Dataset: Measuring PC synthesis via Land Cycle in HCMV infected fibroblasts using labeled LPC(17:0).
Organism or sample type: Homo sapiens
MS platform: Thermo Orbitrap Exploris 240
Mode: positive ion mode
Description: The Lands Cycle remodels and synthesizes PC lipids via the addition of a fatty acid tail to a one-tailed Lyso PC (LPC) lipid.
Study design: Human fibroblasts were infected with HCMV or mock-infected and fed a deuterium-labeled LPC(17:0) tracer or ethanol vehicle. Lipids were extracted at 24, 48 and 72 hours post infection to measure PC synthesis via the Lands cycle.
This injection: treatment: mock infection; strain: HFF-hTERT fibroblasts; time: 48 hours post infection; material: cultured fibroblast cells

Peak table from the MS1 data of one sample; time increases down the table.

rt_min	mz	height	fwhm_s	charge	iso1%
7.86	779.631	4.7e5	10	-	-
7.86	531.445	3.6e5	43	-	-
7.86	1154.973	3.3e5	3	-	-
7.86	790.515	3.0e5	9	-	-
7.87	1504.112	5.3e5	3	1	116
7.87	1356.908	4.4e5	3	1	87
7.87	783.608	4.1e5	6	-	-
7.87	611.539	3.7e5	4	-	-
7.87	1528.106	2.5e5	5	-	-
7.87	1538.149	2.4e5	7	-	-
7.87	419.243	2.0e5	5	-	-
7.87	807.608	1.6e5	4	-	-
7.88	1520.104	6.6e5	4	1	95
7.88	968.699	5.8e5	5	-	-
7.88	667.671	5.7e5	3	-	-
7.88	781.618	4.3e5	10	-	-
7.88	1546.115	4.2e5	6	-	-
7.88	835.668	2.8e5	7	-	-
7.88	530.529	2.3e5	4	-	-
7.88	817.591	2.3e5	8	-	-
7.88	464.264	1.5e5	7	-	-
7.90	814.532	5.6e5	6	1	53
7.90	847.689	4.6e5	6	1	78
7.90	772.611	4.1e5	9	-	-
7.90	1544.101	3.4e5	8	1	70
7.90	802.574	2.9e5	5	-	-
7.90	808.524	2.4e5	5	-	-
7.90	1388.876	2.3e5	5	-	-
7.90	809.638	1.5e5	5	-	-
7.91	858.520	3.4e5	7	-	-
7.91	808.665	3.2e5	4	-	-
7.91	831.650	3.1e5	3	-	-
7.91	763.728	3.0e5	6	-	-
7.91	808.621	2.2e5	14	-	-
7.91	414.270	2.1e5	9	-	-
7.91	705.590	1.8e5	10	-	-
7.92	844.605	5.8e5	19	-	-
7.92	1148.802	3.5e5	4	1	70
7.92	485.273	2.4e5	16	-	-
7.92	726.660	1.9e5	11	-	-
7.92	569.367	1.2e5	5	-	-
7.94	523.472	3.8e5	4	-	-
7.94	380.352	2.8e5	6	-	-
7.94	558.509	2.7e5	3	-	-
7.94	1171.787	2.2e5	3	-	-
7.95	738.540	4.5e5	9	-	-
7.95	850.570	2.6e5	10	-	-
7.95	866.587	2.1e5	8	-	-
7.96	1220.345	3.0e5	5	1	107
7.96	822.538	2.7e5	6	-	-
7.96	816.627	2.4e5	10	-	-
7.96	840.547	2.0e5	3	-	-
7.96	892.554	1.5e5	3	-	-
7.98	816.548	3.4e5	10	-	-
7.98	919.575	2.2e5	6	-	-
7.98	849.621	2.0e5	14	-	-
7.98	754.535	1.8e5	19	-	-
7.99	850.630	5.1e5	10	-	-
7.99	564.431	3.8e5	4	-	-
7.99	889.650	3.8e5	15	-	-
7.99	901.637	3.4e5	10	1	57
7.99	852.569	2.4e5	13	-	-
7.99	837.545	1.6e5	19	-	-
7.99	278.245	1.4e5	8	-	-
8.00	782.605	6.3e5	24	-	-
8.00	734.606	5.5e5	13	1	35
8.00	845.608	2.9e5	21	-	-
8.00	837.664	2.4e5	12	-	-
8.00	419.243	1.9e5	10	-	-
8.00	884.612	1.8e5	7	-	-
8.00	550.353	1.8e5	10	-	-
8.00	835.524	1.6e5	8	-	-
8.02	774.627	5.5e5	13	-	-
8.02	902.584	4.7e5	11	1	40
8.02	1576.224	3.9e5	7	1	105
8.02	634.540	3.5e5	5	-	-
8.02	818.646	2.8e5	7	-	-
8.02	639.495	2.7e5	8	-	-
8.02	823.098	2.6e5	11	-	-
8.02	419.262	2.4e5	10	-	-
8.02	562.410	2.2e5	23	-	-
8.03	589.480	4.6e5	5	-	-
8.03	946.572	4.2e5	12	-	-
8.03	869.559	3.9e5	10	1	74
8.03	800.108	3.6e5	11	-	-
8.03	872.567	3.5e5	14	1	58
8.03	784.621	3.0e5	22	-	-
8.03	798.090	2.8e5	4	-	-
8.03	940.555	2.0e5	12	-	-
8.03	599.503	2.0e5	3	-	-
8.03	761.218	2.0e5	6	-	-
8.04	568.566	6.1e5	4	-	-
8.04	584.525	3.6e5	5	-	-
8.04	831.694	3.5e5	9	1	66
8.04	851.634	2.7e5	8	-	-
8.04	832.652	2.1e5	8	-	-
8.06	822.124	3.9e5	6	-	-
8.06	766.654	3.0e5	5	1	63
8.06	856.589	1.9e5	7	-	-
8.06	894.561	1.5e5	11	-	-
8.07	758.605	6.3e5	17	1	48
8.07	502.352	3.6e5	21	-	-
8.07	549.488	3.3e5	5	-	-
8.07	502.410	2.6e5	21	-	-
8.07	764.557	1.9e5	8	-	-
8.07	804.573	1.4e5	12	-	-
8.08	520.363	2.7e5	14	-	-
8.08	668.618	2.2e5	7	-	-
8.08	1014.559	1.9e5	7	-	-
8.08	890.653	1.7e5	5	-	-
8.08	579.402	1.7e5	26	-	-
8.08	731.541	1.2e5	8	-	-
8.10	868.555	6.3e5	14	-	-
8.10	888.647	6.2e5	16	-	-
8.10	1202.791	6.1e5	4	1	50
8.10	704.558	5.6e5	8	1	59
8.10	1153.827	4.5e5	3	-	-
8.10	1118.790	3.8e5	4	-	-
8.10	726.540	2.9e5	6	-	-
8.10	1226.773	1.9e5	5	-	-
8.10	601.523	1.9e5	6	-	-
8.10	897.580	1.6e5	7	-	-
8.10	795.633	1.0e5	6	-	-
8.12	823.602	5.3e5	14	-	-
8.12	824.107	2.1e5	11	-	-
8.12	761.218	1.2e5	3	-	-
8.14	1184.800	6.7e5	5	1	69
8.15	479.392	1.5e5	8	-	-
8.15	848.613	1.1e5	15	-	-
8.16	694.495	2.9e5	3	-	-
8.16	778.562	2.2e5	3	-	-
8.16	419.316	1.9e5	15	-	-
8.16	427.173	1.7e5	10	-	-
8.16	278.245	1.4e5	12	-	-
8.16	782.649	1.2e5	5	-	-
8.18	652.671	6.8e5	4	1	61
8.18	766.654	4.0e5	3	-	-
8.18	803.575	3.5e5	9	-	-
8.18	904.600	2.6e5	8	1	53
8.18	866.587	2.5e5	6	-	-
8.18	802.677	2.3e5	11	-	-
8.18	825.558	2.2e5	3	-	-
8.18	589.555	1.7e5	3	-	-
8.19	774.537	5.2e5	7	-	-
8.19	615.496	2.8e5	7	-	-
8.19	761.712	2.8e5	5	-	-
8.19	782.595	2.0e5	7	-	-
8.19	921.590	1.4e5	10	-	-
8.19	699.255	1.3e5	10	-	-
8.19	425.174	1.2e5	13	-	-
8.19	471.214	1.1e5	9	-	-
8.19	558.421	1.0e5	11	-	-
8.20	610.540	4.9e5	6	1	40
8.20	760.621	3.1e5	13	-	-
8.20	771.637	2.5e5	7	-	-
8.22	802.571	6.1e5	14	-	-
8.22	575.503	2.5e5	7	-	-
8.22	694.634	2.1e5	8	-	-
8.22	251.164	1.7e5	17	-	-
8.23	911.801	5.9e5	4	1	43
8.23	846.620	2.8e5	24	1	61
8.23	630.618	2.6e5	4	-	-
8.23	824.553	2.2e5	14	-	-
8.23	876.669	2.1e5	3	-	-
8.23	765.642	1.4e5	11	-	-
8.23	849.639	1.2e5	3	-	-
8.23	520.436	1.0e5	15	-	-
8.24	842.564	3.9e5	5	1	57
8.24	1294.364	2.4e5	4	1	122
8.24	611.184	2.3e5	41	-	-
8.24	1139.820	1.8e5	3	-	-
8.24	339.345	1.5e5	11	-	-
8.24	630.478	1.3e5	10	-	-
8.24	801.557	1.1e5	6	-	-
8.24	1161.803	9.9e4	3	-	-
8.26	824.642	8.5e4	4	-	-
8.27	825.683	6.6e5	10	1	73
8.27	853.649	3.0e5	15	-	-
8.27	805.593	2.5e5	3	-	-
8.27	598.540	1.1e5	4	-	-
8.27	460.306	9.1e4	5	-	-
8.27	453.225	8.4e4	3	-	-
8.28	778.572	4.3e5	9	1	48
8.28	877.636	2.8e5	11	1	58
8.28	780.634	1.5e5	5	-	-
8.30	823.131	2.5e5	9	-	-
8.30	872.636	2.3e5	20	-	-
8.30	1150.817	2.1e5	5	-	-
8.30	867.608	1.4e5	8	-	-
8.30	626.587	1.3e5	8	-	-
8.30	847.664	1.1e5	8	-	-
8.30	850.553	1.0e5	15	-	-
8.31	822.636	5.8e5	23	-	-
8.31	1172.799	1.7e5	3	-	-
8.31	537.535	1.3e5	33	-	-
8.31	800.553	1.3e5	7	-	-
8.31	644.597	1.2e5	7	-	-
8.31	221.117	1.2e5	10	-	-
8.32	796.582	4.8e5	6	1	44
8.32	808.663	3.2e5	5	-	-
